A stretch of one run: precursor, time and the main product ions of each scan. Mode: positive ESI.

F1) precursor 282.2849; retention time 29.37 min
111.114/100
265.254/90
109.095/74
95.077/74
121.093/51
114.093/50
100.077/48
112.121/37
93.060/33
97.080/29
91.053/27
264.270/23
107.088/21
156.140/21
122.103/18
280.229/18
143.152/17
128.135/17
265.136/16
113.097/16
177.160/16
104.039/15
266.269/15
149.133/14
266.071/14
136.117/14
262.111/14
125.083/13

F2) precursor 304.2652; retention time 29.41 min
91.047/100
287.219/77
278.885/58
105.057/52
105.100/51
123.113/49
124.072/44
231.153/44
103.049/43
259.091/40
95.053/38
275.120/30
288.084/30
287.053/25
92.979/16

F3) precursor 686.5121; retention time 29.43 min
686.511/100
473.260/55
481.351/32
673.479/30
539.390/28
103.035/21
355.204/19
399.235/17
335.250/15
305.240/13
474.264/11
510.404/11
669.505/10
337.208/10
273.242/10
331.259/8
437.352/8
383.238/7
615.457/7
357.140/7
291.236/6
684.521/6
475.247/6
379.297/5
419.309/5
549.492/5
313.200/5
683.529/4

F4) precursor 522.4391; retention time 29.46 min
145.119/100
520.464/15
289.238/14
519.441/10
146.128/9
443.364/7
505.395/7
291.236/6
479.265/6
505.308/6
507.398/6
361.275/6
100.109/6
467.302/5
141.082/5
289.102/5
313.312/5
109.125/5
387.302/5
117.072/5
353.204/5
119.088/5
396.360/5
293.154/5
489.425/5
490.328/5
108.082/4
411.277/4

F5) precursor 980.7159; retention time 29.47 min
980.708/100
964.672/23
342.345/23
285.264/18
491.367/17
117.088/16
357.137/15
489.292/15
965.533/14
290.716/13
641.437/12
341.337/12
568.459/12
318.114/11
371.343/11
656.454/11
118.083/11
183.096/11
575.292/11
379.296/11
963.730/11
101.054/10
373.321/10
573.312/10
593.468/10
320.131/10
351.306/10
471.327/10

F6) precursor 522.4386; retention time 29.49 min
145.120/100
289.235/10
146.130/7
520.460/7
483.344/7
505.404/6
290.229/5
506.411/4
127.104/3
256.209/3
361.285/3
357.165/2
371.262/2
507.406/2
519.425/2
335.243/2
73.057/2

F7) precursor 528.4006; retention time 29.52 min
291.230/100
528.404/73
327.199/30
437.321/26
526.516/26
311.188/23
513.372/19
121.064/18
399.301/15
483.367/14
387.230/13
105.065/12
292.230/12
283.265/11
331.268/11
91.045/11
133.085/11
287.229/10
107.072/10
335.273/9
511.352/9
328.200/8
400.289/8
305.252/7
512.356/7
270.278/7
438.315/6
321.251/6

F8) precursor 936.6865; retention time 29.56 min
920.660/100
834.452/99
133.087/85
465.287/67
357.138/64
483.354/63
142.082/57
457.380/57
526.191/57
453.230/54
817.493/51
826.496/51
293.117/48
378.118/48
486.313/48
373.250/46
389.212/44
741.474/44
360.229/43
749.447/43
263.191/42
513.304/42
646.487/42
283.175/40
274.218/39
376.063/39
574.355/39
629.291/39

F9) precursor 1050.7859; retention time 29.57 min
1050.774/100
627.407/80
493.398/29
609.392/28
628.407/26
396.379/17
397.243/13
606.481/13
610.396/12
591.389/12
314.208/12
578.487/11
424.375/10
494.404/10
581.396/9
296.194/9
496.317/9
511.401/9
310.211/7
427.292/6
468.321/6
478.301/5
383.226/5
607.478/5
512.408/5
415.260/5
629.411/5
592.388/4

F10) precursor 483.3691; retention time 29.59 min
481.546/100
480.546/84
291.233/76
107.046/26
283.184/21
343.206/20
305.241/19
277.219/17
481.330/17
103.050/17
91.049/14
335.261/14
285.178/13
117.066/12
469.355/11
287.240/9
121.063/9
267.160/9
133.091/8
464.390/8
101.051/8
105.070/8
99.072/7
292.240/6
463.384/6
289.211/6
339.288/5
347.309/5

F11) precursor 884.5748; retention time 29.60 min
461.329/100
297.285/72
136.073/64
312.102/59
291.249/58
725.603/57
478.363/56
119.084/51
559.502/44
694.559/44
103.018/40
708.635/40
163.100/35
159.110/34
519.297/34
590.381/34
842.649/34
409.456/33
438.249/32
164.130/31
330.309/31
343.150/31
405.105/31
486.276/31
707.535/31
335.260/30
449.256/30
413.333/29

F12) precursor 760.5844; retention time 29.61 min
760.575/100
547.329/26
743.544/15
758.539/9
548.326/8
744.539/8
745.543/7
313.217/7
757.509/4
329.302/3
385.273/3
459.293/3
457.366/3
295.191/2
758.926/2
133.089/2
460.266/2
286.149/2
529.390/2
549.349/2
309.185/2
397.385/2
265.164/2
747.535/2
327.206/2
369.200/2
540.374/2
335.255/2

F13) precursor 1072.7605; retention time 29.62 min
1072.759/100
627.411/4
519.414/3
959.683/1
804.482/1
609.384/1
628.417/1
960.684/1
580.362/1
496.343/1
1028.672/1
604.497/1
422.389/1
296.194/1
581.386/1
427.281/1
592.348/1
805.485/1
632.485/1
861.592/1
332.200/1
1054.645/1
941.628/1
381.287/1
518.394/1
1070.803/1
582.357/1
537.425/1

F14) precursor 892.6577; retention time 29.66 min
877.630/100
467.334/45
423.310/45
427.310/44
505.469/42
323.213/42
876.620/42
482.182/37
330.308/37
496.410/37
291.107/35
283.155/32
355.337/32
311.209/31
592.534/31
284.131/30
319.215/30
498.443/29
527.217/29
101.055/28
535.392/28
297.117/27
396.289/27
570.219/27
147.081/25
889.886/25
891.077/25
537.289/24

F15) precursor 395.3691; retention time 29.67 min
105.065/100
107.083/37
145.089/28
119.082/28
275.267/26
133.101/25
91.047/24
95.081/22
301.286/19
289.294/16
393.286/14
109.103/13
93.061/13
117.066/13
315.292/12
263.255/10
121.092/10
378.297/10
131.082/10
276.285/9
283.246/9
303.301/8
339.315/8
110.118/8
103.047/7
128.071/7
96.095/7
111.113/7

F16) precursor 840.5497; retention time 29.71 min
840.538/100
91.047/11
117.062/8
163.073/8
297.289/5
291.233/4
292.229/4
105.058/3
395.364/3
295.163/3
283.261/3
335.245/3
441.282/3
104.056/2
148.084/2
824.513/2
133.089/2
556.378/2
164.097/2
379.276/2
247.214/2
325.116/2
103.046/2
729.422/2
736.910/2
121.064/2
260.233/2
293.101/2

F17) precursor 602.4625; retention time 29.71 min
311.183/100
305.248/67
602.456/57
585.442/43
451.336/40
586.441/21
293.175/19
345.276/15
509.383/15
121.063/12
306.249/12
335.250/11
349.270/11
312.188/10
452.350/9
307.256/9
325.191/8
261.218/7
346.274/7
291.227/6
301.254/6
469.349/6
587.426/6
287.242/6
105.065/5
117.082/5
147.077/5
267.163/5

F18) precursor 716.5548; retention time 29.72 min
716.546/100
503.303/38
575.500/38
699.518/21
576.499/14
700.516/10
504.304/9
291.231/5
329.297/3
459.287/3
703.511/3
577.506/3
701.508/2
525.361/2
713.436/2
107.097/2
283.177/2
133.084/2
353.208/2
280.263/2
505.302/2
714.449/2
415.272/1
443.276/1
330.296/1
341.327/1
569.401/1
134.091/1

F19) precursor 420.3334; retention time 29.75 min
171.140/100
101.054/18
172.145/10
129.093/5
109.099/3
127.109/3
115.076/2

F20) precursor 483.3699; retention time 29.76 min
291.232/100
481.554/48
480.545/39
292.234/24
105.067/15
283.182/13
305.255/13
119.074/8
335.261/7
121.062/6
301.251/6
481.261/6
91.040/5
261.216/5
349.283/5
351.265/5
466.362/5
133.087/5
393.277/5
343.208/4
277.216/4
469.352/4
445.357/4
285.190/4
315.179/3
165.097/3
267.149/3
102.128/3

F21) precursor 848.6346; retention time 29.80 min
848.624/100
832.608/42
831.616/26
833.600/25
330.300/12
497.307/10
133.083/9
834.559/9
423.313/8
379.289/8
439.256/8
418.338/8
376.304/6
570.423/6
611.491/6
318.138/6
441.332/6
832.835/6
303.062/6
375.293/6
381.878/6
499.417/6
308.257/6
341.186/6
354.208/6
121.064/5
478.323/5
826.586/5

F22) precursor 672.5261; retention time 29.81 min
459.279/100
672.524/98
655.494/26
460.281/18
656.499/12
399.243/11
525.373/8
659.479/8
461.286/8
415.259/6
291.223/5
329.298/4
309.184/4
371.226/4
133.085/4
657.501/3
397.244/3
670.508/3
335.274/3
283.166/2
283.257/2
669.418/2
265.158/2
416.263/2

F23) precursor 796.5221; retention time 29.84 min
796.517/100
163.077/7
391.198/5
291.227/4
91.051/3
121.063/2
335.254/2
392.199/2
292.227/1
117.069/1
251.038/1
779.501/1
780.505/1
607.555/1
119.083/1
92.050/1
427.218/1
133.094/1
135.075/1
653.349/1
782.491/1
283.260/1
339.176/1
103.048/1
105.067/1
107.081/1
297.267/1
443.330/1

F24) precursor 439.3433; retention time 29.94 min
305.247/100
437.322/51
291.236/30
105.070/27
423.336/25
306.243/23
261.217/17
91.052/14
357.142/12
299.176/11
421.363/10
419.388/9
288.218/9
100.105/8
387.339/8
285.202/8
107.058/8
405.252/7
104.060/7
123.073/7
395.381/7
109.089/7
278.108/7
405.367/7
286.245/7
97.069/6
117.125/6
143.129/6

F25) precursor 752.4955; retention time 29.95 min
752.494/100
163.077/4
335.252/2
91.049/2
291.233/2
121.059/2
749.453/2
295.151/1
735.455/1
736.452/1
119.082/1
117.071/1
750.498/1
339.170/1
292.236/1
133.083/1
609.309/1
300.720/1
529.385/1
573.410/1
610.314/1

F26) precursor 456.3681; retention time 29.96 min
305.245/100
306.249/18
313.199/15
299.183/11
439.341/6
107.050/6
121.061/5
91.047/4
271.153/3
105.067/3
261.219/3
307.250/3
314.204/2
440.348/2

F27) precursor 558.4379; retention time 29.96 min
541.415/100
349.270/67
305.246/55
291.228/47
542.421/34
325.195/29
261.211/20
407.314/17
267.162/16
301.248/15
350.273/14
465.342/14
121.061/14
401.252/13
91.046/13
543.409/12
483.353/12
285.176/12
556.441/11
306.241/11
425.345/10
133.079/10
326.210/10
485.352/10
466.353/9
347.277/9
345.283/8
107.073/8

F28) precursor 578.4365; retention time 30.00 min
291.214/100
117.086/88
349.254/81
407.301/60
465.338/24
367.270/24
531.412/23
273.189/20
368.251/20
576.333/20
345.199/19
309.231/18
576.554/17
523.380/16
115.074/16
505.356/15
540.400/14
542.409/14
424.314/13
292.222/13
408.332/13
543.408/12
118.091/12
484.339/12
466.333/11
295.193/11
442.331/11
425.307/10

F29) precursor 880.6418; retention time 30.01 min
299.257/100
523.467/42
300.254/29
291.217/21
864.616/21
865.590/21
439.333/17
541.565/17
292.230/16
456.352/16
493.362/16
262.222/15
461.292/15
423.295/14
343.202/14
542.480/14
133.077/13
261.171/13
283.326/13
273.215/13
596.946/13
469.360/12
135.083/12
301.251/12
614.443/12
131.075/12
601.490/12
673.488/12

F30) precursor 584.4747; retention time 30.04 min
371.227/100
584.470/22
311.185/16
372.231/15
567.443/14
291.232/11
327.203/7
571.413/7
568.460/6
133.084/5
283.174/5
373.223/4
437.325/4
445.269/3
121.063/3
331.263/2
101.056/2
135.082/2

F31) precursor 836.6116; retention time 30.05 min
836.611/100
628.449/16
570.400/13
820.581/13
569.401/12
305.245/9
291.230/9
297.153/7
629.440/7
423.318/7
444.270/7
261.227/7
120.048/6
107.076/6
331.258/5
686.505/4
352.251/4
821.570/4
336.278/4
395.266/4
571.395/4
134.105/4
627.449/4
437.181/4
822.541/4
290.251/4
276.238/4
300.199/4

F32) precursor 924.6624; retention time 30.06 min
291.241/100
658.438/88
493.224/78
909.590/76
112.075/69
716.257/68
306.236/66
397.317/66
277.206/65
659.492/65
146.064/60
255.148/60
554.413/60
659.593/59
819.725/59
853.492/59
345.116/57
577.539/57
325.291/56
381.284/56
716.485/56
685.428/54
911.535/54
317.208/51
423.373/50
247.203/49
421.331/49
472.313/49

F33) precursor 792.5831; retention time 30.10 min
792.580/100
604.532/24
605.544/23
603.535/21
775.557/10
583.418/10
776.545/8
584.422/8
525.378/7
606.547/6
291.228/6
305.241/4
399.229/4
121.064/3
526.372/3
117.090/3
349.272/3
777.552/3
306.250/3
261.214/3
339.286/3
607.538/3
303.242/3
443.263/2
262.231/2
642.460/2
91.047/2
585.426/2

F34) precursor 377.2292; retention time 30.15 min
156.142/100
375.275/18
335.313/12
275.200/9
363.347/9
95.082/9
121.095/8
292.173/8
96.076/8
357.204/7
108.052/7
360.311/7
290.213/7
320.239/7
110.101/6
265.257/6
330.067/6
263.118/6
265.205/6
316.295/6
259.209/6
218.240/6
375.394/6
123.070/6
340.275/6
100.094/5
321.223/5
144.066/5

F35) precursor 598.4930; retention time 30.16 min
311.184/100
585.432/89
305.245/71
451.339/42
335.255/30
291.231/26
325.203/26
273.240/23
345.279/22
293.171/20
331.273/16
287.237/13
267.159/11
393.295/11
301.256/10
509.376/10
349.270/9
105.066/9
121.063/8
261.218/8
117.085/8
133.087/7
107.050/6
411.298/6
119.066/6
369.227/6
469.345/6
329.204/6

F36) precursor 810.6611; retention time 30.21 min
311.291/100
289.236/76
433.341/27
291.218/26
505.402/24
312.303/20
290.233/19
793.626/18
810.673/16
465.339/16
145.120/15
794.628/15
117.088/12
362.290/11
423.313/9
650.559/9
434.352/9
795.640/9
361.278/8
407.312/8
578.471/8
349.277/7
475.364/7
401.267/7
283.256/6
356.906/6
505.588/6
733.537/6

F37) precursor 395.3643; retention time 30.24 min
395.366/100
105.064/15
95.080/5
107.085/5
109.098/4
117.068/4
91.048/4
289.292/4
145.101/3
275.283/3
133.108/3
301.294/3
131.079/3
287.261/3
119.083/3
315.306/2
115.052/2
283.226/2
111.109/2
93.064/2
123.110/2
329.306/1
297.245/1
159.115/1
327.309/1
276.280/1
330.332/1
367.332/1

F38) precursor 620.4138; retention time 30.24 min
620.416/100
91.049/11
163.078/11
477.248/9
297.284/6
618.465/6
291.238/6
603.402/5
335.254/4
295.143/4
485.347/3
101.058/3
292.232/3
478.237/3
605.525/2
399.237/2
107.061/2
438.416/2
289.224/2
455.323/2
601.430/2
454.287/2
111.077/2
273.708/2
309.274/2
469.332/2
395.370/2
558.507/2

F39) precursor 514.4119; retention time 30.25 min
305.245/100
306.250/17
497.386/16
371.236/8
281.174/8
441.308/7
363.280/6
121.070/5
101.050/4
315.181/4
291.227/3
499.351/3
512.508/3
327.207/3
261.216/3
498.391/3
357.220/3
303.239/3
301.264/2
307.252/2
316.177/2
91.043/2
107.075/2
319.263/2

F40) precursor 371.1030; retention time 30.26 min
369.429/100
369.299/61
355.067/50
368.406/34
283.257/23
285.021/22
286.010/22
311.291/21
352.313/20
353.277/19
357.047/18
143.001/16
325.250/16
268.987/15
207.833/15
356.060/14
327.268/12
317.076/11
279.699/11
312.292/11
351.244/10
272.238/10
95.073/10
101.066/10
294.214/10
324.066/9
324.331/9
106.088/9

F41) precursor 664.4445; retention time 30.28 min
664.440/100
163.077/16
91.047/8
291.232/5
121.063/4
335.256/3
295.155/3
164.078/2
309.275/2
117.069/2
647.414/2
521.273/2
119.077/2
292.234/1
648.411/1
523.464/1
147.078/1
339.175/1
522.279/1
529.376/1
133.081/1
105.064/1
317.241/1
336.258/1
92.057/1
296.158/1
118.072/1
107.071/1

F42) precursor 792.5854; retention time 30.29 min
792.580/100
525.379/14
775.560/10
583.414/9
526.380/8
291.231/8
776.554/8
603.531/7
605.545/6
584.419/6
261.218/5
604.521/5
292.230/4
121.064/4
305.250/3
331.262/3
399.240/3
131.062/2
777.544/2
313.195/2
349.274/2
585.417/2
317.246/2
400.249/2
287.240/2
606.550/2
133.086/1
443.255/1

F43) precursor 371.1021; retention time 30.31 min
369.291/100
369.406/76
335.293/52
368.417/20
283.254/19
105.066/15
327.270/15
106.076/12
355.236/11
308.254/10
336.292/10
355.092/10
353.266/9
308.017/8
91.045/7
291.256/7
144.095/7
298.191/7
354.336/7
310.189/7
345.250/7
307.273/7
107.085/6
317.275/6
257.129/6
319.303/6
165.159/6
283.860/6

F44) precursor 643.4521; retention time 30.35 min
629.459/100
311.183/95
495.365/70
355.210/60
437.324/58
291.230/55
121.063/31
349.271/30
331.263/27
305.246/21
293.174/19
133.081/15
309.277/15
369.228/13
630.465/13
337.200/13
135.081/11
553.406/11
269.176/11
105.067/11
261.218/10
287.235/10
345.276/10
131.070/10
147.082/9
107.052/8
335.254/8
301.252/8

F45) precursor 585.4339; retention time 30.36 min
567.442/100
568.446/47
371.227/42
291.233/28
285.276/23
311.183/20
329.295/15
571.430/13
327.207/10
569.449/9
372.232/9
437.335/8
121.065/6
286.286/6
330.292/5
391.337/5
551.525/5
523.408/5
133.082/5
566.401/4
583.482/4
283.177/4
583.394/4
287.236/4
331.266/4
335.257/4
553.381/4
495.375/3

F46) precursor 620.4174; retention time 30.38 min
620.413/100
163.075/15
309.278/13
91.047/11
291.231/11
477.250/6
295.155/5
121.061/4
335.260/4
603.385/4
117.068/3
310.282/3
119.078/3
292.231/2
164.081/2
485.345/2
105.063/2
478.255/2
133.084/2
359.207/1
604.395/1
92.055/1
339.184/1
103.046/1
336.262/1
107.082/1
618.430/1
317.236/1

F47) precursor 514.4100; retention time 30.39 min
305.246/100
306.248/20
497.376/12
281.176/6
363.288/5
121.061/4
441.320/4
498.388/3
371.235/3
315.176/3
275.232/3
105.063/3
319.255/2
357.230/2
107.052/2

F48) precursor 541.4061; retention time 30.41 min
327.198/100
335.257/86
291.230/72
121.060/42
527.386/40
523.426/34
107.045/22
539.584/20
524.413/19
91.047/19
105.063/19
267.150/18
287.235/16
283.259/14
119.080/13
277.212/13
522.523/12
538.581/12
401.245/12
305.245/12
393.298/12
283.177/11
489.052/10
101.048/10
329.292/9
285.177/8
108.073/8
469.354/8

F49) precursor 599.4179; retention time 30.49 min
585.432/100
311.185/71
305.246/58
335.257/46
451.339/43
133.083/39
291.230/35
325.198/34
309.279/33
121.062/31
267.157/22
345.277/21
287.234/17
393.299/16
119.069/15
135.081/14
105.065/14
107.052/13
293.172/13
586.437/12
331.258/9
310.279/9
509.381/8
301.253/8
147.082/8
149.099/7
117.081/7
369.227/7

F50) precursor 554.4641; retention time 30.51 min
291.232/100
349.270/29
541.411/26
287.253/25
305.244/15
281.170/10
325.208/9
101.056/7
301.253/7
261.218/7
465.345/6
537.424/6
551.617/5
121.058/5
345.287/5
319.250/5
355.062/4
288.256/4
105.068/4
119.083/4
91.049/4
407.322/4
552.395/4
267.163/4
107.060/4
311.187/4
415.276/3
117.070/3

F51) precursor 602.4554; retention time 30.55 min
311.185/100
585.433/91
305.245/83
602.461/57
121.063/47
451.341/45
335.256/45
133.083/37
586.437/36
345.278/28
325.200/25
291.229/24
135.080/22
267.158/20
293.174/20
306.249/19
312.187/19
105.067/18
107.050/16
393.296/14
452.343/14
287.234/13
149.093/11
147.084/11
301.251/10
119.061/10
91.048/9
349.266/9

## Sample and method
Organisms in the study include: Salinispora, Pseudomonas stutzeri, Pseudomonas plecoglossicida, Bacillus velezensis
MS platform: micrOTOF-Q II
Preparation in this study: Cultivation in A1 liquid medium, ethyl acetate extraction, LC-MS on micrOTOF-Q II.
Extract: ethyl acetate
Medium: A1 liquid medium
Material: culture extract
Study: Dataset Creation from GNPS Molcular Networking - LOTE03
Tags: Marine, Bacteria
Accession: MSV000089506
